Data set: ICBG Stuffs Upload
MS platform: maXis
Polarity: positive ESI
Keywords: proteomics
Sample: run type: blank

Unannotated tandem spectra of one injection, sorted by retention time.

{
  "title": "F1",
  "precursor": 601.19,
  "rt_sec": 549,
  "mz": [90.98, 102.64, 128.96, 158.96, 159.92, 159.97, 211.08, 226.96, 226.99, 251.13, 291.15, 329.24, 330.24, 365.22, 397.22, 412.27, 459.39, 483.15, 516.50, 524.85, 541.41, 543.14, 584.49, 584.60, 599.43, 599.47, 599.54, 601.37],
  "height": [33, 19, 18, 56, 20, 18, 19, 30, 24, 31, 22, 100, 23, 19, 20, 20, 19, 22, 20, 24, 26, 24, 19, 18, 20, 41, 50, 18]
}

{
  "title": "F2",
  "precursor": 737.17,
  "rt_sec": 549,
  "mz": [46.57, 131.97, 153.13, 158.96, 159.08, 191.93, 195.66, 205.42, 226.95, 249.30, 294.94, 329.24, 329.29, 330.26, 362.92, 397.23, 428.30, 465.22, 466.22, 477.12, 511.09, 561.36, 669.55, 671.38, 716.81, 733.46, 737.41, 737.49],
  "height": [14, 17, 17, 28, 19, 16, 15, 14, 35, 18, 16, 100, 19, 36, 22, 19, 14, 47, 20, 14, 15, 14, 20, 15, 18, 17, 17, 24]
}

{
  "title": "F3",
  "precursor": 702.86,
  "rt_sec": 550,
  "mz": [75.83, 78.96, 88.33, 90.98, 125.16, 158.96, 182.21, 182.34, 191.50, 210.09, 219.54, 226.95, 227.95, 230.93, 239.14, 276.74, 294.94, 295.94, 329.25, 356.22, 465.20, 557.56, 565.87, 592.49, 605.33, 615.62, 630.38, 662.87],
  "height": [9, 10, 9, 9, 9, 63, 9, 10, 10, 10, 10, 100, 19, 9, 10, 10, 14, 10, 58, 10, 9, 10, 9, 10, 9, 13, 12, 10]
}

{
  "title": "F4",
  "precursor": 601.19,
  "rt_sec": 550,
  "mz": [89.11, 125.26, 137.06, 156.30, 158.97, 159.09, 193.09, 209.28, 221.10, 244.62, 249.19, 263.13, 272.67, 329.24, 330.25, 331.25, 339.89, 351.19, 367.20, 391.35, 445.35, 498.22, 559.42, 571.07, 571.32, 598.47, 598.89, 599.54],
  "height": [21, 21, 26, 27, 19, 20, 19, 22, 19, 19, 19, 20, 24, 100, 27, 27, 20, 19, 21, 20, 19, 19, 23, 20, 20, 22, 21, 20]
}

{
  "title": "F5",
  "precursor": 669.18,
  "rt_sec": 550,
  "mz": [65.53, 158.96, 209.27, 216.51, 226.95, 277.91, 311.30, 311.33, 329.02, 329.24, 330.25, 365.25, 378.92, 386.90, 397.23, 397.28, 439.20, 465.22, 466.20, 498.46, 612.43, 625.09, 651.49, 666.87, 667.46, 669.44, 669.54, 669.56],
  "height": [28, 85, 26, 28, 74, 25, 32, 25, 35, 100, 55, 25, 26, 29, 41, 39, 31, 44, 30, 29, 26, 34, 29, 25, 33, 33, 53, 40]
}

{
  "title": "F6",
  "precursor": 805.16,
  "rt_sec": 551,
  "mz": [68.83, 89.04, 130.99, 158.96, 160.96, 174.94, 196.15, 202.26, 203.18, 209.08, 226.95, 227.94, 259.13, 261.92, 294.93, 294.96, 329.25, 330.24, 336.19, 347.25, 362.94, 381.04, 397.23, 398.23, 405.25, 465.22, 466.22, 496.33],
  "height": [15, 16, 15, 30, 14, 20, 20, 14, 18, 15, 60, 15, 16, 14, 24, 15, 100, 23, 14, 14, 26, 17, 25, 14, 14, 50, 41, 14]
}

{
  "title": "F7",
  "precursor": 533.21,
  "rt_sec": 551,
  "mz": [90.98, 91.27, 131.95, 158.96, 226.95, 227.94, 230.92, 251.83, 256.68, 257.67, 282.24, 293.11, 300.91, 329.24, 330.21, 330.24, 331.25, 333.28, 345.17, 403.28, 422.06, 429.36, 473.31, 529.40, 531.33, 531.37, 533.28, 533.39],
  "height": [23, 31, 23, 24, 30, 24, 20, 27, 27, 29, 26, 20, 19, 100, 25, 47, 28, 19, 22, 19, 21, 24, 20, 24, 30, 20, 23, 22]
}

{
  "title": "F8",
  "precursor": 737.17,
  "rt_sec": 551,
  "mz": [123.08, 158.96, 184.88, 188.37, 210.48, 226.95, 230.93, 244.10, 259.17, 280.01, 329.24, 331.13, 352.23, 362.92, 368.23, 397.22, 399.24, 430.97, 465.22, 466.21, 518.33, 641.50, 675.21, 675.42, 692.17, 703.46, 705.42, 709.21],
  "height": [18, 49, 19, 22, 19, 48, 21, 25, 18, 19, 100, 20, 23, 35, 21, 54, 21, 18, 44, 28, 18, 20, 26, 20, 20, 25, 35, 20]
}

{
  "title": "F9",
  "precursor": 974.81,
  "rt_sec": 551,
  "mz": [86.17, 110.58, 158.96, 158.98, 197.10, 203.07, 221.51, 226.95, 286.99, 294.94, 314.30, 329.25, 330.26, 362.93, 367.00, 394.69, 397.24, 430.91, 465.22, 498.90, 524.86, 556.87, 564.17, 566.90, 703.47, 704.47, 868.78, 971.17],
  "height": [9, 10, 15, 8, 9, 8, 8, 100, 8, 8, 8, 44, 17, 32, 11, 8, 8, 25, 26, 28, 8, 10, 8, 13, 10, 13, 9, 8]
}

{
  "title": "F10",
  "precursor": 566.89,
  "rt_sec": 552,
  "mz": [58.52, 67.23, 74.76, 80.92, 97.26, 121.05, 126.06, 142.77, 158.89, 158.96, 159.98, 160.97, 161.28, 176.77, 225.83, 226.95, 226.98, 235.09, 261.11, 279.44, 285.45, 361.26, 367.93, 388.90, 406.33, 563.37, 565.32, 565.38],
  "height": [14, 11, 16, 13, 10, 14, 11, 12, 15, 100, 13, 11, 13, 13, 15, 93, 12, 10, 10, 13, 10, 10, 11, 17, 10, 13, 11, 12]
}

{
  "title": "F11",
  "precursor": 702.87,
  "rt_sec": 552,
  "mz": [77.41, 109.53, 135.26, 158.45, 158.96, 159.97, 226.95, 247.14, 299.09, 307.18, 329.25, 330.30, 361.23, 366.26, 416.23, 417.20, 427.15, 465.23, 498.91, 544.39, 592.83, 669.47, 670.96, 671.50, 691.36, 699.77, 700.48, 702.83],
  "height": [8, 9, 8, 8, 44, 15, 100, 9, 8, 9, 19, 8, 8, 10, 8, 8, 9, 13, 11, 8, 8, 12, 15, 9, 8, 10, 8, 10]
}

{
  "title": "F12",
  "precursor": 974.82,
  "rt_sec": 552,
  "mz": [52.44, 81.15, 100.00, 158.96, 226.95, 227.96, 294.94, 309.13, 329.23, 330.27, 362.93, 363.95, 386.54, 398.24, 403.84, 430.92, 432.91, 465.22, 495.27, 498.88, 499.89, 503.41, 566.89, 702.88, 703.33, 745.52, 911.62, 975.16],
  "height": [12, 16, 17, 26, 100, 22, 14, 13, 18, 12, 25, 16, 16, 20, 13, 43, 12, 27, 12, 12, 14, 14, 22, 15, 13, 12, 14, 14]
}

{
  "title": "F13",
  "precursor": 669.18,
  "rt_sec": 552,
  "mz": [47.28, 132.15, 133.22, 158.96, 165.92, 176.97, 195.10, 217.14, 226.95, 240.15, 256.53, 266.18, 268.34, 297.97, 329.25, 330.25, 331.17, 392.80, 397.23, 406.90, 446.25, 465.22, 466.97, 519.07, 559.18, 649.75, 666.40, 667.11],
  "height": [31, 25, 21, 48, 26, 30, 45, 23, 80, 21, 24, 28, 23, 27, 100, 57, 26, 21, 36, 23, 23, 53, 29, 23, 23, 25, 21, 33]
}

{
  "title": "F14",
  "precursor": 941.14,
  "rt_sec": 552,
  "mz": [73.48, 106.94, 126.49, 142.16, 158.96, 196.19, 226.95, 227.96, 230.93, 233.58, 256.16, 261.07, 295.11, 329.24, 361.31, 362.92, 398.24, 460.86, 465.22, 466.22, 470.86, 479.16, 594.80, 679.03, 703.45, 707.54, 863.56, 940.82],
  "height": [23, 25, 23, 24, 26, 23, 100, 26, 31, 29, 25, 26, 29, 72, 28, 30, 30, 27, 48, 50, 30, 24, 23, 26, 23, 25, 25, 25]
}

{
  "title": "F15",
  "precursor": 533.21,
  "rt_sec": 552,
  "mz": [45.71, 90.97, 133.09, 158.97, 171.11, 221.67, 235.10, 269.58, 277.10, 285.93, 287.16, 305.64, 311.21, 329.24, 329.28, 330.25, 331.26, 334.29, 356.09, 360.42, 429.28, 487.34, 503.32, 530.43, 531.36, 531.50, 532.87, 533.30],
  "height": [18, 17, 19, 18, 22, 19, 25, 18, 16, 23, 16, 20, 18, 100, 19, 19, 18, 17, 18, 17, 19, 16, 19, 18, 23, 18, 24, 22]
}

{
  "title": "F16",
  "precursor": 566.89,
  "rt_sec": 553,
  "mz": [52.88, 64.47, 75.16, 81.52, 158.96, 159.97, 162.95, 176.97, 178.98, 188.98, 226.96, 228.95, 245.08, 282.94, 299.90, 365.20, 366.90, 369.09, 409.14, 425.27, 430.17, 437.06, 440.96, 515.48, 564.38, 564.86, 565.36, 566.73],
  "height": [18, 20, 16, 22, 100, 28, 21, 21, 19, 20, 76, 15, 16, 16, 29, 20, 16, 18, 16, 17, 16, 18, 17, 25, 23, 16, 23, 24]
}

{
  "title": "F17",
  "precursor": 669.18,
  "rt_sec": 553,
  "mz": [65.99, 80.93, 111.07, 116.88, 135.01, 142.95, 158.97, 226.95, 251.24, 277.15, 283.27, 301.91, 302.85, 305.97, 329.24, 330.25, 362.93, 366.91, 397.26, 457.28, 465.22, 469.44, 486.15, 582.74, 624.44, 647.61, 650.41, 669.43],
  "height": [24, 18, 23, 22, 20, 24, 76, 98, 20, 25, 20, 19, 19, 19, 100, 20, 18, 18, 19, 36, 28, 20, 19, 22, 25, 20, 18, 23]
}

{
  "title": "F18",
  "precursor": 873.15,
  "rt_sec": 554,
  "mz": [107.95, 142.36, 148.57, 158.97, 212.12, 226.95, 226.98, 285.85, 288.93, 290.85, 313.25, 321.18, 323.95, 329.24, 330.25, 398.84, 400.76, 420.31, 453.17, 465.22, 466.23, 510.86, 529.32, 533.20, 561.31, 585.09, 692.94, 873.32],
  "height": [24, 22, 22, 50, 22, 100, 34, 34, 24, 26, 23, 30, 26, 31, 22, 28, 29, 24, 22, 61, 28, 25, 22, 30, 27, 23, 24, 22]
}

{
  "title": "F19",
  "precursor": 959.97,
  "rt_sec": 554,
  "mz": [158.96, 183.05, 226.95, 275.16, 298.93, 319.13, 320.88, 330.38, 346.21, 362.93, 371.17, 385.22, 397.23, 398.20, 430.92, 465.21, 473.81, 481.21, 502.77, 532.24, 539.20, 572.53, 728.84, 777.87, 809.75, 844.69, 857.60, 910.69],
  "height": [53, 45, 100, 51, 35, 39, 42, 34, 39, 35, 34, 61, 34, 45, 35, 49, 34, 34, 40, 44, 40, 50, 45, 35, 36, 36, 39, 44]
}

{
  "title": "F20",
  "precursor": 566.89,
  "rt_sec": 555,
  "mz": [55.06, 88.57, 104.87, 105.80, 125.05, 150.69, 150.78, 158.96, 159.97, 179.00, 226.95, 226.98, 227.95, 267.12, 269.13, 272.90, 295.14, 300.64, 329.18, 335.19, 335.86, 446.99, 484.79, 488.83, 490.27, 563.38, 565.29, 565.34],
  "height": [24, 24, 24, 25, 34, 35, 26, 80, 28, 22, 100, 29, 24, 24, 22, 22, 26, 21, 24, 26, 31, 30, 22, 24, 30, 27, 28, 30]
}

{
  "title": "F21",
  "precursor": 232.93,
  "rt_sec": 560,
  "mz": [96.73, 102.96, 112.92, 115.96, 124.45, 126.50, 130.93, 132.94, 140.62, 140.92, 145.29, 158.93, 172.91, 176.94, 178.04, 178.93, 182.57, 183.95, 185.98, 186.92, 189.93, 194.94, 196.92, 201.07, 203.86, 204.90, 204.94, 212.93],
  "height": [22, 30, 33, 22, 27, 10, 14, 30, 24, 27, 35, 100, 22, 36, 22, 27, 41, 32, 18, 33, 25, 29, 28, 19, 32, 33, 18, 27]
}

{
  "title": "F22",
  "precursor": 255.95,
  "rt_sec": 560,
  "mz": [95.72, 96.92, 117.58, 123.13, 130.90, 132.92, 133.10, 134.01, 134.92, 140.71, 142.95, 158.93, 170.93, 174.90, 176.94, 182.92, 186.93, 188.02, 200.94, 203.06, 204.94, 215.04, 224.12, 224.93, 226.94, 229.19, 229.94, 232.96],
  "height": [48, 38, 39, 42, 34, 38, 32, 37, 36, 32, 40, 100, 40, 36, 61, 40, 60, 32, 45, 43, 30, 34, 32, 39, 50, 27, 46, 48]
}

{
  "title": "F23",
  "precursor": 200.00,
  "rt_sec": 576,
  "mz": [70.72, 92.88, 113.97, 116.98, 117.93, 120.95, 122.95, 125.00, 131.90, 132.97, 138.78, 138.95, 139.95, 140.96, 146.97, 150.96, 152.91, 156.98, 157.97, 158.97, 160.03, 168.94, 168.97, 174.98, 175.99, 176.98, 177.97, 194.99],
  "height": [23, 29, 19, 27, 20, 60, 38, 19, 21, 24, 23, 53, 20, 33, 21, 30, 23, 100, 24, 47, 22, 19, 19, 98, 27, 73, 23, 36]
}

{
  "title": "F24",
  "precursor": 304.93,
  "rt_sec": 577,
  "mz": [72.01, 119.00, 161.92, 164.58, 178.02, 192.04, 196.98, 209.87, 210.88, 214.92, 225.89, 226.90, 227.88, 237.88, 242.91, 244.92, 245.88, 245.93, 246.89, 247.83, 247.89, 262.93, 263.90, 264.13, 264.90, 265.91, 281.92, 293.88],
  "height": [19, 21, 24, 21, 19, 19, 18, 20, 21, 21, 20, 25, 56, 41, 20, 25, 22, 22, 22, 25, 24, 26, 100, 23, 34, 21, 21, 23]
}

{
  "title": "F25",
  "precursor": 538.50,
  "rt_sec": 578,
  "mz": [125.99, 150.97, 229.92, 229.96, 266.87, 319.48, 320.46, 330.48, 330.98, 339.49, 341.94, 342.98, 348.48, 386.48, 395.28, 395.49, 395.52, 404.50, 405.32, 416.51, 424.46, 424.98, 426.76, 451.50, 453.93, 468.29, 484.83, 485.33],
  "height": [42, 34, 40, 34, 35, 37, 36, 54, 34, 79, 36, 32, 37, 41, 33, 100, 35, 38, 37, 47, 40, 37, 60, 36, 40, 44, 36, 34]
}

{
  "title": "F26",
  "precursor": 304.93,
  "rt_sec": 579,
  "mz": [98.18, 113.05, 129.08, 161.87, 166.89, 182.16, 186.87, 189.93, 191.14, 196.42, 207.61, 209.84, 209.88, 211.87, 227.88, 237.91, 239.87, 243.90, 245.89, 247.42, 247.89, 255.89, 261.91, 262.90, 263.90, 264.90, 267.43, 286.91],
  "height": [31, 34, 34, 27, 31, 47, 27, 39, 28, 30, 34, 34, 33, 26, 32, 30, 29, 36, 35, 45, 36, 30, 47, 33, 100, 28, 33, 30]
}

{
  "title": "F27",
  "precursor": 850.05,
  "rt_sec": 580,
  "mz": [57.76, 175.99, 176.01, 227.93, 288.01, 297.92, 431.95, 432.91, 481.10, 502.99, 503.46, 563.98, 564.83, 622.16, 656.82, 675.98, 676.98, 694.69, 739.37, 745.62, 755.30, 760.97, 790.00, 808.00, 808.09, 808.98, 809.05, 848.46],
  "height": [12, 28, 11, 20, 28, 29, 25, 18, 18, 28, 24, 14, 11, 25, 16, 20, 18, 18, 20, 13, 22, 22, 12, 100, 24, 17, 17, 24]
}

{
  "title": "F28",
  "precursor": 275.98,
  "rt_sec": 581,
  "mz": [77.17, 96.93, 120.95, 133.90, 134.95, 136.16, 150.92, 155.60, 157.28, 166.90, 167.92, 168.92, 180.92, 180.94, 181.91, 183.91, 184.91, 186.94, 191.94, 198.93, 198.95, 203.94, 215.45, 216.94, 217.95, 219.93, 234.95, 249.42],
  "height": [23, 21, 22, 22, 23, 30, 24, 28, 25, 25, 43, 40, 42, 21, 33, 57, 30, 21, 43, 71, 25, 37, 23, 50, 23, 30, 100, 25]
}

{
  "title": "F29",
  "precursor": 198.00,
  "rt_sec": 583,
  "mz": [51.56, 77.63, 83.14, 85.04, 97.06, 100.69, 106.82, 107.95, 108.08, 115.44, 116.94, 116.97, 120.95, 138.96, 140.96, 152.95, 156.97, 157.96, 158.97, 164.97, 174.98, 176.98, 177.96, 179.07, 185.04, 192.98, 194.94, 196.10],
  "height": [19, 21, 19, 15, 17, 20, 16, 17, 21, 16, 18, 16, 29, 43, 56, 18, 34, 15, 60, 16, 49, 100, 15, 18, 15, 16, 16, 21]
}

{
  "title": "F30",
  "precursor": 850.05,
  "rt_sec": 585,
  "mz": [155.98, 175.98, 187.18, 349.98, 386.97, 419.99, 425.82, 451.95, 471.97, 522.70, 598.59, 638.51, 666.54, 675.98, 678.69, 696.09, 720.14, 724.66, 742.81, 752.96, 753.62, 808.00, 808.08, 808.98, 809.03, 810.01, 850.04, 850.09],
  "height": [23, 31, 17, 21, 28, 29, 30, 23, 22, 23, 22, 18, 27, 23, 19, 17, 19, 30, 22, 20, 23, 100, 25, 21, 42, 22, 15, 12]
}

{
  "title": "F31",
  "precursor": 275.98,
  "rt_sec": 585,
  "mz": [116.77, 120.55, 133.91, 165.90, 165.91, 167.91, 168.92, 174.99, 178.92, 182.02, 183.91, 186.93, 195.96, 198.93, 201.39, 206.61, 211.91, 213.91, 216.94, 217.95, 234.95, 234.99, 235.95, 236.96, 237.89, 252.96, 262.93, 264.04],
  "height": [32, 31, 35, 50, 44, 32, 41, 47, 30, 28, 41, 49, 34, 100, 30, 34, 40, 44, 61, 35, 89, 34, 52, 47, 38, 36, 28, 28]
}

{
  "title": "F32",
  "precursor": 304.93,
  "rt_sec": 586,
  "mz": [53.46, 125.02, 152.96, 180.89, 180.95, 181.42, 186.94, 215.90, 216.93, 224.86, 226.94, 227.88, 227.92, 228.89, 237.89, 238.87, 238.92, 245.89, 251.90, 257.89, 261.91, 263.91, 264.90, 265.90, 269.93, 281.92, 282.96, 304.93],
  "height": [26, 26, 35, 22, 27, 27, 24, 23, 32, 32, 24, 52, 23, 73, 24, 25, 28, 52, 31, 29, 35, 100, 28, 39, 30, 25, 27, 25]
}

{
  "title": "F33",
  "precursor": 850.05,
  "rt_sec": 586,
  "mz": [147.01, 227.09, 340.94, 347.94, 411.91, 436.95, 451.94, 452.94, 481.98, 543.95, 543.99, 583.98, 586.69, 627.74, 655.96, 664.19, 673.69, 675.77, 689.85, 694.66, 735.60, 738.71, 759.52, 808.00, 808.99, 810.00, 810.04, 814.67],
  "height": [27, 18, 18, 22, 23, 32, 35, 21, 24, 23, 29, 24, 24, 24, 22, 25, 19, 18, 32, 18, 23, 21, 28, 100, 38, 16, 18, 18]
}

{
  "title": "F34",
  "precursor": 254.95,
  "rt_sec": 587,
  "mz": [49.88, 68.60, 102.52, 132.90, 133.92, 133.93, 150.61, 165.90, 167.91, 174.96, 176.74, 177.92, 178.92, 180.92, 185.92, 190.42, 198.93, 201.93, 204.95, 205.94, 216.94, 221.04, 228.93, 234.95, 235.95, 236.95, 240.78, 253.01],
  "height": [28, 26, 26, 27, 30, 33, 28, 28, 68, 30, 29, 37, 40, 30, 48, 27, 37, 37, 27, 35, 100, 27, 28, 51, 51, 34, 27, 28]
}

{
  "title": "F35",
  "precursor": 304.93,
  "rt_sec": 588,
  "mz": [149.96, 152.28, 153.98, 172.44, 180.97, 198.92, 204.93, 209.87, 210.88, 220.07, 227.88, 228.88, 229.89, 231.08, 237.87, 239.88, 245.89, 246.90, 253.06, 254.91, 261.90, 261.95, 262.42, 263.90, 274.57, 281.94, 286.92, 301.86],
  "height": [15, 20, 22, 14, 22, 18, 15, 15, 15, 16, 16, 14, 16, 16, 16, 25, 36, 16, 15, 16, 17, 16, 19, 100, 18, 22, 15, 20]
}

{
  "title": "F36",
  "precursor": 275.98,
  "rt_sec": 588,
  "mz": [45.28, 76.47, 84.58, 110.74, 151.92, 160.91, 168.92, 169.94, 178.92, 182.91, 183.92, 186.94, 192.94, 194.91, 198.93, 199.94, 200.92, 201.92, 201.94, 203.94, 205.90, 213.26, 213.92, 214.93, 216.94, 234.95, 235.95, 252.97],
  "height": [20, 20, 16, 19, 16, 17, 18, 20, 16, 31, 25, 31, 19, 16, 56, 19, 17, 29, 26, 29, 16, 23, 29, 16, 71, 100, 24, 35]
}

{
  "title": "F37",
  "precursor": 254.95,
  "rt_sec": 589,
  "mz": [107.43, 140.92, 150.91, 160.00, 165.90, 167.92, 168.93, 171.79, 172.40, 178.92, 183.39, 183.91, 186.93, 187.91, 192.44, 193.03, 198.33, 198.93, 208.95, 216.85, 216.94, 231.95, 233.00, 234.95, 235.95, 249.95, 252.95, 252.97],
  "height": [31, 34, 29, 36, 32, 53, 43, 33, 43, 35, 38, 47, 32, 34, 38, 30, 29, 68, 32, 35, 48, 33, 34, 100, 80, 37, 31, 41]
}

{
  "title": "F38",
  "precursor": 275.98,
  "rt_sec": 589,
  "mz": [50.27, 62.12, 63.92, 70.19, 95.71, 112.18, 130.93, 152.95, 155.35, 167.91, 168.92, 169.01, 182.26, 183.91, 184.70, 184.98, 185.93, 188.16, 198.93, 199.93, 200.93, 203.96, 204.95, 216.94, 217.94, 234.95, 238.94, 242.92],
  "height": [21, 23, 19, 19, 30, 26, 18, 25, 21, 31, 25, 19, 21, 47, 26, 19, 19, 22, 98, 34, 20, 21, 20, 62, 20, 100, 25, 23]
}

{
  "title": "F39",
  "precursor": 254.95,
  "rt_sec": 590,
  "mz": [53.13, 157.97, 160.93, 162.84, 165.90, 167.92, 168.92, 171.92, 178.93, 180.95, 183.09, 183.91, 195.90, 198.93, 200.92, 201.93, 205.91, 205.95, 208.92, 216.94, 220.90, 222.93, 223.44, 233.50, 234.95, 248.82, 250.93, 252.96],
  "height": [37, 26, 26, 28, 26, 27, 46, 31, 31, 25, 32, 46, 26, 60, 26, 27, 30, 29, 25, 80, 26, 27, 30, 29, 100, 26, 34, 57]
}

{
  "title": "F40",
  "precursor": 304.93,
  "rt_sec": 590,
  "mz": [56.71, 59.22, 110.11, 121.05, 129.07, 142.88, 172.98, 180.94, 181.94, 185.93, 213.91, 216.90, 218.89, 225.90, 227.88, 230.94, 234.89, 237.88, 245.89, 245.93, 246.90, 261.43, 263.90, 263.94, 265.37, 265.95, 269.94, 281.92],
  "height": [25, 33, 27, 32, 27, 29, 29, 30, 25, 28, 27, 37, 30, 28, 46, 29, 32, 43, 25, 27, 28, 33, 100, 31, 30, 26, 33, 28]
}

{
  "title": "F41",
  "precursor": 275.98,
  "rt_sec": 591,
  "mz": [80.58, 81.19, 83.58, 97.20, 102.15, 130.93, 149.90, 160.91, 167.92, 168.92, 170.98, 180.92, 180.94, 183.91, 185.92, 186.75, 186.94, 195.92, 198.90, 198.93, 200.93, 201.93, 213.92, 216.94, 234.95, 235.95, 252.96, 254.98],
  "height": [18, 15, 16, 16, 17, 18, 28, 26, 30, 22, 17, 15, 19, 15, 20, 15, 20, 18, 17, 66, 15, 26, 28, 46, 100, 23, 16, 16]
}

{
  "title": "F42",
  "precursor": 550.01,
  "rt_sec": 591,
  "mz": [49.12, 103.95, 115.95, 119.95, 133.97, 148.95, 150.96, 184.67, 196.08, 234.92, 256.96, 319.95, 320.46, 321.94, 322.92, 339.48, 339.96, 348.98, 374.80, 375.49, 386.46, 390.32, 404.87, 434.97, 490.75, 493.81, 529.77, 545.96],
  "height": [40, 34, 55, 39, 100, 37, 54, 35, 38, 37, 57, 53, 47, 38, 37, 38, 41, 42, 35, 42, 48, 47, 38, 47, 36, 42, 53, 37]
}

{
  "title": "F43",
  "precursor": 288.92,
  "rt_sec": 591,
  "mz": [79.15, 127.88, 128.11, 141.07, 160.03, 176.96, 210.69, 211.89, 216.93, 219.06, 226.93, 227.89, 228.88, 228.90, 229.89, 236.94, 238.42, 238.87, 239.42, 239.94, 243.90, 245.90, 246.45, 256.95, 260.90, 264.92, 280.41, 280.57],
  "height": [57, 55, 39, 55, 46, 61, 23, 62, 40, 21, 39, 26, 33, 43, 33, 51, 57, 39, 61, 42, 55, 49, 46, 61, 32, 100, 58, 46]
}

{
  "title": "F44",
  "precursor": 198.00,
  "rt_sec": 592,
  "mz": [63.29, 70.08, 78.13, 78.82, 78.96, 89.94, 98.75, 113.96, 117.93, 119.94, 120.96, 122.95, 138.15, 138.95, 140.94, 140.96, 150.95, 155.45, 156.97, 157.93, 157.95, 157.97, 160.98, 167.92, 174.98, 175.97, 176.98, 195.91],
  "height": [18, 17, 18, 18, 18, 15, 15, 14, 15, 27, 18, 19, 22, 78, 14, 86, 22, 16, 100, 25, 14, 17, 14, 19, 50, 15, 29, 20]
}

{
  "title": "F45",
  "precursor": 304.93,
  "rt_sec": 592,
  "mz": [105.27, 110.18, 179.88, 190.87, 191.42, 202.88, 208.95, 209.87, 225.55, 225.90, 226.90, 227.89, 227.93, 227.97, 229.88, 232.88, 236.86, 237.88, 241.92, 245.92, 260.44, 260.92, 261.90, 262.75, 263.90, 264.90, 265.18, 269.09],
  "height": [34, 35, 25, 26, 24, 25, 25, 51, 26, 25, 32, 55, 37, 66, 26, 29, 34, 48, 26, 34, 32, 31, 26, 25, 100, 47, 34, 34]
}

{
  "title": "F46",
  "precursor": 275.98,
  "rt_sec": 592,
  "mz": [112.93, 120.95, 138.11, 149.91, 153.34, 160.91, 162.15, 163.91, 167.92, 170.96, 173.24, 183.91, 193.90, 197.93, 198.93, 199.93, 200.41, 201.93, 203.93, 208.95, 216.94, 230.93, 234.95, 236.95, 245.90, 248.42, 252.44, 253.97],
  "height": [15, 13, 15, 23, 14, 16, 15, 19, 25, 14, 18, 24, 14, 13, 44, 16, 15, 14, 17, 20, 47, 17, 100, 22, 14, 13, 15, 13]
}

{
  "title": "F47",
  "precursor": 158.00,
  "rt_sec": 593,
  "mz": [79.95, 97.96, 106.96, 106.99, 107.46, 115.97, 116.93, 116.99, 118.95, 120.92, 120.94, 124.97, 131.96, 133.98, 134.48, 134.94, 135.94, 138.95, 142.98, 143.48, 152.96, 157.97],
  "height": [36, 28, 37, 36, 34, 43, 29, 34, 26, 20, 30, 23, 41, 100, 29, 53, 25, 24, 31, 31, 32, 25]
}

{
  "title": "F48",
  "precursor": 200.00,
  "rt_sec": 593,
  "mz": [54.53, 67.45, 85.63, 86.46, 99.37, 100.28, 107.21, 120.95, 122.95, 130.67, 130.97, 131.97, 138.96, 139.96, 140.96, 152.66, 154.97, 156.97, 157.96, 158.97, 168.94, 174.98, 175.01, 176.98, 182.98, 191.95, 192.46, 192.98],
  "height": [27, 29, 32, 29, 33, 28, 43, 80, 36, 37, 31, 28, 44, 35, 32, 39, 35, 28, 28, 58, 32, 100, 35, 71, 36, 37, 29, 28]
}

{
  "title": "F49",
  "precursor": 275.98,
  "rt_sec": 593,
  "mz": [102.56, 136.20, 144.71, 150.78, 165.90, 168.92, 178.92, 180.93, 183.92, 186.93, 187.66, 189.96, 192.92, 198.93, 198.98, 199.92, 203.94, 212.92, 216.94, 218.92, 221.90, 234.92, 234.95, 235.95, 250.94, 252.96, 253.96, 261.92],
  "height": [17, 16, 17, 18, 16, 16, 18, 38, 29, 22, 22, 18, 18, 61, 22, 18, 19, 16, 44, 17, 18, 22, 100, 17, 19, 30, 17, 21]
}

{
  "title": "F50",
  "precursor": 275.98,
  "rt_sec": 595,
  "mz": [54.35, 97.62, 97.99, 109.20, 116.02, 150.93, 157.02, 158.93, 161.91, 168.92, 180.91, 183.92, 186.94, 194.91, 198.93, 200.93, 201.94, 208.92, 208.95, 213.92, 216.94, 216.97, 219.94, 234.95, 236.96, 252.96, 254.96, 263.94],
  "height": [17, 15, 15, 16, 17, 15, 16, 30, 18, 31, 25, 15, 15, 19, 34, 15, 22, 27, 15, 23, 36, 16, 18, 100, 18, 19, 15, 18]
}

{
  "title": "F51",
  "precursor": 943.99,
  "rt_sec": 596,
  "mz": [86.33, 199.11, 213.08, 432.48, 450.99, 452.49, 595.80, 705.27, 745.19, 760.66, 774.39, 774.54, 777.14, 777.22, 777.43, 777.64, 851.56, 854.48, 914.69, 943.69, 943.98, 943.99, 944.09, 944.20, 944.38],
  "height": [12, 24, 24, 5, 22, 21, 14, 14, 15, 15, 15, 10, 20, 4, 11, 18, 6, 9, 17, 12, 51, 100, 15, 11, 5]
}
